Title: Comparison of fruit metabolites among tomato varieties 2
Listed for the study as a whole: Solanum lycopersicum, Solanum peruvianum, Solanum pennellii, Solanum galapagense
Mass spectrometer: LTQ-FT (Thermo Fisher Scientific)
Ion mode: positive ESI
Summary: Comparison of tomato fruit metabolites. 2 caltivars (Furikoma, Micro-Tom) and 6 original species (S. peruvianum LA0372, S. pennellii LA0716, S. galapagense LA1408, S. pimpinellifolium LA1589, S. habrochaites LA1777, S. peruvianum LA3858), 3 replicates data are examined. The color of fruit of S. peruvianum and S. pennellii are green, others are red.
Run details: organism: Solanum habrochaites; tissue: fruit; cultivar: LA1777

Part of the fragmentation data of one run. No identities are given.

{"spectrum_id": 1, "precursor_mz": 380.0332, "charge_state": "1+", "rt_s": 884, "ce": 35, "mz_array": [311.8875], "intensity_array": [1.00]}

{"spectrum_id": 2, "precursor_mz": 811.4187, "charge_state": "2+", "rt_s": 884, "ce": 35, "mz_array": [666.1650,680.2061,680.9924,722.7313,736.7291,737.4229,788.5787,793.9745,1065.6467,1066.4794,1164.4642,1165.5355,1166.5466,1222.5564], "intensity_array": [0.12,0.53,0.15,0.13,1.00,0.26,0.23,0.08,0.07,0.07,0.10,0.16,0.05,0.07]}

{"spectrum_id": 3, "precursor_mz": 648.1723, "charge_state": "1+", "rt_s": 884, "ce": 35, "mz_array": [264.0243,339.1145,357.1299,393.1306,411.0857,468.0461,486.1025,630.0919], "intensity_array": [0.06,0.02,0.07,0.02,0.02,0.03,1.00,0.02]}

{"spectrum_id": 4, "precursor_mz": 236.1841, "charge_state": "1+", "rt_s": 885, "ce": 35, "mz_array": [87.1046,166.0468,227.1339], "intensity_array": [1.00,0.04,0.03]}

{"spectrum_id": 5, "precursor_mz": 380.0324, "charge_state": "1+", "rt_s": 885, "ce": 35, "mz_array": [311.9531], "intensity_array": [1.00]}

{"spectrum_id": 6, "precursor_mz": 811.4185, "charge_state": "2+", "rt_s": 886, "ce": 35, "mz_array": [666.5814,679.9222,680.5266,722.8245,728.0020,736.7637,737.4821,788.5523,793.7786,1066.5111,1164.5435,1165.5295,1166.5935,1222.5065], "intensity_array": [0.16,0.19,0.46,0.14,0.07,1.00,0.36,0.24,0.13,0.08,0.09,0.19,0.05,0.08]}

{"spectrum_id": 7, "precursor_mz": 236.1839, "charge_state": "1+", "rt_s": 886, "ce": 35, "mz_array": [86.0875,87.1242,166.0941,227.2612], "intensity_array": [1.00,0.54,0.02,0.03]}

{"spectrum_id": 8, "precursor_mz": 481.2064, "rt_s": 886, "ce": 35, "mz_array": [277.1714,284.2249,301.1770,319.1505], "intensity_array": [0.06,0.03,0.01,1.00]}

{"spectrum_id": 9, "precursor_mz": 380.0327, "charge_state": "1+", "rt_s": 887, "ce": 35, "mz_array": [311.9471], "intensity_array": [1.00]}

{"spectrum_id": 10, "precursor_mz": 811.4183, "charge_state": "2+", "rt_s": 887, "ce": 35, "mz_array": [666.2128,680.2079,680.9643,722.8134,736.7650,737.4885,788.5312,793.2957,794.0069,1066.4514,1164.5635,1165.5161,1166.5757,1222.5050], "intensity_array": [0.11,0.45,0.20,0.10,1.00,0.30,0.26,0.05,0.07,0.07,0.10,0.20,0.05,0.06]}

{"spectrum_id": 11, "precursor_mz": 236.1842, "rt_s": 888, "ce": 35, "mz_array": [151.1717,164.1063,166.1553,171.9075,179.1405,180.2100,190.2136,191.2444,194.8057,196.0741,204.2154,205.7752,208.2103,218.1406], "intensity_array": [0.06,0.05,1.00,0.03,0.05,0.18,0.07,0.03,0.03,0.04,0.03,0.04,0.04,0.10]}

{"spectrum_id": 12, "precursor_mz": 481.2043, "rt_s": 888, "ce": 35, "mz_array": [277.1667,284.1752,301.1512,319.1855], "intensity_array": [0.06,0.03,0.01,1.00]}

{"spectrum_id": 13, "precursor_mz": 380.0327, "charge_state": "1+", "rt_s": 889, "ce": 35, "mz_array": [311.9800], "intensity_array": [1.00]}

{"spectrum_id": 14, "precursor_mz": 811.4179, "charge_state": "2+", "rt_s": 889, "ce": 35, "mz_array": [666.2370,680.2155,680.9224,722.8121,736.7685,737.4556,788.3232,788.9844,794.0372,1066.4867,1164.4363,1165.5093,1166.5122,1222.4004], "intensity_array": [0.15,0.54,0.18,0.15,1.00,0.37,0.16,0.11,0.11,0.08,0.09,0.22,0.07,0.11]}

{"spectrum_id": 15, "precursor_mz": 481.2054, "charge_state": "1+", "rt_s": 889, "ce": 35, "mz_array": [277.1557,284.1685,301.2244,319.1550], "intensity_array": [0.06,0.03,0.01,1.00]}

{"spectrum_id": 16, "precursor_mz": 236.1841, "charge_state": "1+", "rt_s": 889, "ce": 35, "mz_array": [116.1481,145.0570,151.1236,166.1414,179.1678,180.2244,188.0970,208.0936,212.1595,218.0581,219.1184,221.2433,223.8609,227.2595], "intensity_array": [0.06,0.11,0.13,1.00,0.09,0.19,0.07,0.16,0.13,0.28,0.12,0.10,0.05,0.56]}

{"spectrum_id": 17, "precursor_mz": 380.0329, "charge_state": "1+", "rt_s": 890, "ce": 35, "mz_array": [217.2324,311.9332], "intensity_array": [0.01,1.00]}

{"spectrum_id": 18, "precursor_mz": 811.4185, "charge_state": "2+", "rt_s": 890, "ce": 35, "mz_array": [666.2015,679.8864,680.6526,723.0246,736.3723,736.9935,737.8986,788.5135,793.7084,1065.3596,1164.4739,1165.5027,1166.5343,1222.5190], "intensity_array": [0.16,0.18,0.51,0.12,0.12,1.00,0.05,0.19,0.10,0.05,0.05,0.16,0.05,0.08]}

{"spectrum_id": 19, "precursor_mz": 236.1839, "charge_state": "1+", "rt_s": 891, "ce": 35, "mz_array": [86.0782,87.0826,166.0990,180.2035], "intensity_array": [1.00,0.55,0.03,0.01]}

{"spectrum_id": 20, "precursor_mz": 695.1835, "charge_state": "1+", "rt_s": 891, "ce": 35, "mz_array": [425.1562,428.8886,531.7983,533.0204,553.5250,604.6985,614.1710,619.9607,621.5834,630.3743,642.4391,660.2230,677.0045,685.7289], "intensity_array": [0.37,0.24,0.33,0.46,0.32,0.21,0.63,0.22,0.33,0.23,0.22,0.64,1.00,0.31]}

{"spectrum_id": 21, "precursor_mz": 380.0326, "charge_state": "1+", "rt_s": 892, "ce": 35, "mz_array": [311.9429], "intensity_array": [1.00]}

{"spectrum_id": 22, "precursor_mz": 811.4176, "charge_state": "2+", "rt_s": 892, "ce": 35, "mz_array": [666.3115,680.2278,680.9963,722.8098,728.0955,736.9250,737.8363,788.5318,794.0400,1066.5005,1164.4873,1165.5460,1166.4921,1222.4960], "intensity_array": [0.08,0.48,0.11,0.10,0.05,1.00,0.06,0.18,0.06,0.07,0.07,0.17,0.06,0.07]}

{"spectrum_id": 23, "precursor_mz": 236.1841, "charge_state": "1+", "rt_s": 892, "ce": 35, "mz_array": [86.0665,87.1133,166.1561,227.1992], "intensity_array": [1.00,0.58,0.04,0.02]}

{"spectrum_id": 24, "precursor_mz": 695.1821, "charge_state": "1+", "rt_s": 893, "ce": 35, "mz_array": [461.3854,519.9046,533.2701,573.2397,598.9592,603.1463,613.5950,616.8008,624.1781,629.0458,659.3100,663.0672,677.5389,678.4221], "intensity_array": [0.35,0.67,0.61,0.32,0.46,0.40,0.92,0.30,0.38,0.31,0.51,0.66,1.00,0.46]}

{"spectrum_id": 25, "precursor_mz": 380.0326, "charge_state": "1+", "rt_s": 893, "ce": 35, "mz_array": [311.9294], "intensity_array": [1.00]}

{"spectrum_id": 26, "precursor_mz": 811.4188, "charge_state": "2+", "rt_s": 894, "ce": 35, "mz_array": [665.9966,666.6279,680.3752,722.9870,727.7803,736.7866,737.4658,788.4594,794.1023,1066.4972,1164.4717,1165.5132,1166.5063,1222.5439], "intensity_array": [0.07,0.10,0.64,0.15,0.06,1.00,0.29,0.24,0.09,0.09,0.08,0.18,0.05,0.08]}

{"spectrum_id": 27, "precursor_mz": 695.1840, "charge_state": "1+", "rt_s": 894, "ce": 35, "mz_array": [447.1011,513.0856,532.8618,557.9699,588.6794,614.2555,627.7773,630.2530,651.2846,659.6594,663.1265,677.0255,685.7122,688.6570], "intensity_array": [0.19,0.21,0.24,0.17,0.36,1.00,0.18,0.16,0.21,0.18,0.26,0.47,0.29,0.19]}

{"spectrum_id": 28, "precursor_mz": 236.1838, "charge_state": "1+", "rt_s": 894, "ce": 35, "mz_array": [80.9630,152.0419,162.1152,164.1809,170.1402,172.9856,177.1882,180.2096,190.1092,195.0203,201.1057,208.2034,214.2238,227.2814], "intensity_array": [0.08,0.09,0.44,0.13,0.11,0.22,0.17,0.63,0.48,0.24,0.11,0.66,0.12,1.00]}

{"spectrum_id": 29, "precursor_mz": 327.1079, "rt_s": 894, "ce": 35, "mz_array": [97.1296,123.0818,127.1237,145.0401,165.1452,175.0121,183.0372,233.1156,250.9583,283.1915,284.0276,290.9855,309.2054,318.0487], "intensity_array": [0.16,0.12,0.12,0.19,0.81,0.21,0.16,0.11,0.91,0.13,0.11,0.09,1.00,0.19]}

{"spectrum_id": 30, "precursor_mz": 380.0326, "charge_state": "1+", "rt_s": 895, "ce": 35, "mz_array": [310.8361,311.9493], "intensity_array": [0.02,1.00]}
